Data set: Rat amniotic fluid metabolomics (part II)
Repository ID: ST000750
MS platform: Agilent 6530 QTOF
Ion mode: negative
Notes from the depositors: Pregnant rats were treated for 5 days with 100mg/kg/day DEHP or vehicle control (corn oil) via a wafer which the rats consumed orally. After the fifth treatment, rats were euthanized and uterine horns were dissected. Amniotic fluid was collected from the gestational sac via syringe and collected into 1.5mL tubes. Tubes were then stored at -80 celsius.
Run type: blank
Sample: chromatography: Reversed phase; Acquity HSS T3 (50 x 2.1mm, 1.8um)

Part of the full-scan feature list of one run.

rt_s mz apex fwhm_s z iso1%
1306 320.068 3.1e3 3 - -
1306 672.263 2.8e3 4 1 48
1306 257.128 2.4e3 4 - -
1306 421.327 2.2e3 2 - -
1306 919.558 2.1e3 4 1 53
1306 446.229 2.1e3 7 - -
1306 319.082 2.1e3 3 - -
1306 335.145 2.1e3 4 - -
1306 740.486 2.0e3 2 - -
1306 299.247 1.9e3 2 - -
1306 411.216 1.9e3 12 - -
1306 644.275 1.8e3 4 - -
1306 838.525 1.7e3 3 - -
1306 716.269 1.7e3 4 1 60
1306 722.290 1.7e3 4 - -
1306 314.121 1.6e3 3 - -
1306 347.104 1.6e3 6 - -
1306 514.257 1.4e3 2 - -
1306 328.098 7.4e3 5 - -
1306 990.572 4.6e3 3 1 75
1306 507.221 3.0e3 5 - -
1306 551.297 2.1e3 6 - -
1306 347.101 2.1e3 4 - -
1307 517.244 6.7e3 3 - -
1307 485.235 2.8e3 4 1 39
1307 966.571 2.6e3 4 1 70
1307 899.518 1.6e3 3 1 67
1307 549.181 1.5e3 4 - -
1307 499.276 6.6e3 2 - -
1307 239.165 5.1e3 4 1 16
1307 365.140 1.9e3 10 - -
1307 546.298 1.7e3 3 - -
1307 566.253 1.6e3 3 - -
1308 298.156 8.0e3 26 - -
1308 284.223 6.6e3 4 - -
1308 516.288 3.1e3 3 - -
1308 369.257 2.4e3 3 1 27
1308 594.302 1.4e3 4 - -
1309 333.219 4.5e3 5 1 23
1309 365.231 4.0e3 8 1 25
1309 285.242 3.8e3 5 - -
1309 243.196 2.8e3 4 - -
1309 942.569 2.3e3 4 - -
1309 790.549 6.1e3 3 1 42
1309 235.170 3.3e3 3 - -
1309 871.555 2.3e3 5 1 57
1310 624.261 7.7e3 5 1 41
1310 596.275 5.8e3 5 1 29
1310 478.298 4.2e3 4 - -
1310 491.335 2.0e3 3 1 32
1310 664.261 1.4e3 5 1 43
1310 610.247 8.2e3 5 1 42
1310 668.272 6.5e3 5 1 37
1310 674.290 4.0e3 5 - -
1310 736.261 2.9e3 5 1 38
1310 804.246 1.7e3 5 - -
1310 742.275 1.6e3 5 1 29
1310 270.215 1.6e3 3 - -
1311 806.551 1.4e3 4 - -
1311 361.239 1.7e3 6 - -
1311 943.575 1.6e3 6 1 60
1312 451.275 3.7e3 3 - -
1312 405.264 3.3e3 4 1 36
1312 503.333 1.8e3 9 1 32
1312 433.296 1.8e3 6 - -
1312 517.172 1.6e3 4 - -
1312 293.212 5.7e3 3 - -
1312 301.219 3.5e3 4 - -
1312 946.638 2.3e3 3 1 50
1312 419.154 2.2e3 4 1 42
1312 359.221 1.5e3 7 - -
1312 495.325 1.5e3 13 - -
1313 586.337 2.7e3 5 1 39
1313 749.537 2.6e3 3 1 66
1313 114.934 1.9e3 23 - -
1313 345.243 9.9e3 6 - -
1313 465.281 7.3e3 3 1 29
1313 585.344 5.9e3 4 - -
1313 349.238 3.8e3 16 - -
1313 621.321 3.8e3 4 - -
1313 922.618 3.3e3 4 1 60
1313 543.383 2.9e3 4 1 46
1313 623.316 1.7e3 3 - -
1314 497.294 4.6e3 3 - -
1314 325.238 6.7e3 9 1 25
1314 269.212 5.4e3 4 - -
1314 337.238 4.9e3 18 1 26
1314 322.246 3.2e3 6 - -
1314 102.938 2.6e3 3 - -
1314 347.226 2.0e3 4 - -
1314 118.928 1.8e3 26 - -
1315 400.250 6.3e3 3 1 32
1316 249.150 1.0e4 4 1 20
1316 489.339 2.6e3 4 1 32
1316 346.246 2.5e3 6 - -
1316 623.306 1.8e3 4 - -
1316 838.560 1.7e3 3 1 58
1316 622.292 5.3e3 4 - -
1316 353.212 5.0e3 4 1 26
1316 431.314 4.9e3 7 1 40
1316 700.305 4.7e3 4 1 32
1316 816.491 2.8e3 3 1 45
1316 619.290 1.8e3 13 - -
1316 830.261 1.8e3 3 1 38
1316 690.275 1.5e3 4 - -
1317 694.289 7.7e3 4 1 39
1317 504.312 5.0e3 4 - -
1317 173.926 5.0e3 9 - -
1317 129.937 4.1e3 14 - -
1317 950.647 3.5e3 2 - -
1317 762.276 3.3e3 4 1 40
1317 684.260 1.8e3 6 1 42
1317 712.262 1.8e3 4 - -
1317 542.297 1.5e3 6 - -
1317 505.341 1.9e3 5 - -
1317 523.358 1.5e3 8 - -
1318 995.612 6.1e3 3 1 59
1318 159.946 1.9e3 14 - -
1318 384.232 1.8e3 4 - -
1318 499.329 1.5e3 7 - -
1318 317.214 7.7e3 3 1 24
1318 507.329 4.0e3 3 - -
1318 379.266 3.4e3 2 - -
1318 957.598 3.0e3 3 1 44
1318 583.327 2.2e3 5 - -
1318 466.300 1.6e3 4 - -
1318 521.346 1.5e3 10 - -
1319 656.314 8.4e3 4 1 39
1319 594.303 6.2e3 4 1 38
1319 674.276 4.0e3 4 1 46
1319 544.269 3.9e3 4 - -
1319 660.261 3.5e3 5 1 44
1319 380.260 3.4e3 6 - -
1319 718.286 3.0e3 3 1 38
1319 598.247 2.8e3 4 1 54
1319 599.368 2.0e3 4 - -
1319 646.286 1.9e3 4 1 38
1319 576.205 1.8e3 4 - -
1319 519.305 1.6e3 4 - -
1319 223.170 1.4e3 5 - -
1319 381.259 4.5e3 11 1 27
1319 602.301 3.4e3 4 - -
1319 407.280 3.1e3 4 - -
1319 981.599 3.0e3 3 1 42
1319 508.321 2.0e3 3 - -
1319 584.291 1.9e3 5 - -
1319 662.286 1.7e3 5 - -
1319 724.289 1.7e3 5 - -
1319 680.311 1.6e3 3 1 41
1320 343.228 5.5e3 4 1 27
1320 568.268 4.3e3 3 1 45
1320 600.206 3.3e3 3 - -
1320 102.936 2.5e3 4 - -
1320 115.956 1.6e3 14 - -
1320 299.229 2.7e3 2 - -
1320 592.270 2.2e3 4 - -
1320 530.297 1.8e3 6 - -
1320 279.162 1.6e3 7 - -
1321 479.336 5.4e3 13 - -
1321 552.330 4.7e3 4 1 52
1321 433.297 3.5e3 4 1 33
1321 98.939 3.2e3 39 - -
1321 407.282 3.0e3 4 - -
1321 164.927 2.4e3 5 - -
1321 505.350 2.2e3 2 - -
1321 310.929 1.5e3 4 - -
1322 483.367 5.8e3 3 1 34
1322 128.950 4.3e3 36 - -
1322 335.219 3.5e3 2 - -
1322 136.892 2.4e3 84 - -
1322 405.264 2.9e3 4 1 27
1322 344.084 2.9e3 2 - -
1322 333.221 2.6e3 4 - -
1322 369.246 2.5e3 15 - -
1322 361.238 2.1e3 7 - -
1322 423.132 2.0e3 2 - -
1322 421.293 1.7e3 5 1 36
1322 385.240 1.7e3 4 - -
1322 497.335 1.5e3 6 - -
1322 449.313 1.4e3 7 - -
1323 325.111 4.5e3 3 1 31
1323 269.211 4.1e3 4 1 19
1323 365.235 2.7e3 4 1 22
1323 467.337 1.8e3 16 - -
1323 694.288 6.9e3 4 1 33
1323 354.113 6.2e3 3 - -
1323 622.291 4.5e3 2 1 32
1323 700.304 4.0e3 3 1 41
1323 882.584 2.9e3 2 1 61
1323 744.517 2.5e3 3 - -
1323 762.274 2.4e3 2 - -
1323 387.251 1.6e3 9 - -
1323 557.455 1.5e3 3 - -
1324 373.118 2.7e3 4 - -
1324 816.558 2.0e3 3 1 62
1324 213.184 1.7e3 3 - -
1324 497.344 1.7e3 11 1 48
1324 504.310 8.7e3 4 - -
1324 967.004 1.7e3 200 - -
1325 818.591 3.3e3 4 1 45
